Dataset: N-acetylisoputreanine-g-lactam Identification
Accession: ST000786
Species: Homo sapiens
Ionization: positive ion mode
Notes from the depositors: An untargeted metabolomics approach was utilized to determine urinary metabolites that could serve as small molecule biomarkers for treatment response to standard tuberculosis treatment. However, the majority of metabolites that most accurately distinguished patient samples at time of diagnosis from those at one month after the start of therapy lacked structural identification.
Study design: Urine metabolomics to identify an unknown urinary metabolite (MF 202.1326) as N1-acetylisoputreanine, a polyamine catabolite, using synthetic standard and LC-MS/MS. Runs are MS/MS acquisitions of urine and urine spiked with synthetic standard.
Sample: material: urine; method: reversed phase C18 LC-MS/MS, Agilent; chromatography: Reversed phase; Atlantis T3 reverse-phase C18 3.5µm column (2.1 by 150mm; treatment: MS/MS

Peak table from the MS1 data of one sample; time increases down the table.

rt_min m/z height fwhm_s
13.09 138.063 1.5e3 9
13.10 163.047 1.8e3 7
13.10 134.101 1.8e3 7
13.10 84.032 1.3e3 7
13.11 110.030 1.7e3 7
13.12 144.994 2.4e3 7
13.12 143.056 2.3e3 4
13.12 145.047 2.2e3 4
13.14 146.083 2.2e3 15
13.14 219.208 1.9e3 24
13.15 130.092 1.9e3 11
13.15 163.043 1.7e3 7
13.15 118.018 1.4e3 5
13.16 127.045 2.7e3 5
13.16 181.073 1.5e3 7
13.17 105.038 2.0e3 11
13.17 110.057 1.3e3 7
13.18 183.148 1.8e3 68
13.20 100.933 1.7e3 31
13.20 227.128 1.4e3 5
13.21 123.062 2.2e3 18
13.21 116.107 2.2e3 6
13.21 97.044 1.3e3 9
13.22 105.041 1.9e3 12
13.22 129.100 1.7e3 16
13.24 117.065 2.2e3 9
13.24 107.028 1.8e3 12
13.24 113.061 1.8e3 64
13.25 127.042 2.8e3 25
13.25 201.161 1.9e3 18
13.26 163.046 2.0e3 17
13.28 130.085 2.1e3 9
13.28 129.105 1.4e3 5
13.28 87.046 1.3e3 74
13.29 116.109 2.3e3 25
13.29 160.097 1.4e3 12
13.29 87.094 1.3e3 11
13.30 138.060 1.6e3 13
13.30 89.064 1.5e3 13
13.30 207.116 1.4e3 9
13.30 227.128 1.4e3 5
13.31 143.057 2.3e3 11
13.31 201.157 1.6e3 8
13.34 134.099 2.3e3 15
13.35 136.057 2.6e3 17
13.35 61.224 1.6e3 9
13.35 176.994 1.6e3 8
13.36 100.354 1.5e3 15
13.37 131.073 1.5e3 29
13.39 189.049 1.5e3 7
13.41 152.093 1.8e3 9
13.41 146.976 1.5e3 31
13.42 189.054 1.7e3 24
13.45 160.142 1.4e3 5
13.46 201.160 1.9e3 9
13.47 183.149 1.6e3 12
13.47 131.074 1.4e3 5
13.48 139.053 1.9e3 37
13.48 219.207 1.6e3 12
13.48 207.112 1.5e3 31
13.49 97.042 1.7e3 5
13.49 158.974 1.4e3 9
13.50 136.058 2.4e3 5
13.50 89.062 1.6e3 27
13.50 84.039 1.3e3 5
13.51 98.061 1.4e3 7
13.52 123.062 2.4e3 27
13.53 144.100 2.4e3 56
13.53 146.081 2.0e3 21
13.53 100.935 1.4e3 16
13.53 138.063 1.3e3 4
13.56 163.043 1.8e3 21
13.56 112.114 1.3e3 9
13.58 116.108 2.3e3 49
13.58 168.069 1.4e3 35
13.59 105.038 2.2e3 16
13.59 110.030 2.1e3 11
13.60 201.157 2.0e3 5
13.61 127.045 2.4e3 9
13.61 159.069 2.1e3 17
13.61 129.099 1.6e3 6
13.63 117.066 2.4e3 9
13.63 130.091 2.1e3 6
13.65 107.024 1.9e3 26
13.65 183.146 1.5e3 13
13.65 207.117 1.4e3 7
13.66 117.959 2.8e3 119
13.66 134.096 2.3e3 11
13.66 158.976 1.7e3 6
13.67 212.969 1.7e3 18
13.68 116.107 2.0e3 9
13.69 189.053 1.5e3 15
13.70 152.098 1.9e3 9
13.71 152.094 1.8e3 7
13.72 139.055 1.8e3 5
13.72 227.126 1.4e3 5
13.72 207.112 1.3e3 13
13.73 105.039 1.9e3 8
13.73 181.073 1.7e3 7
13.74 133.105 1.9e3 26
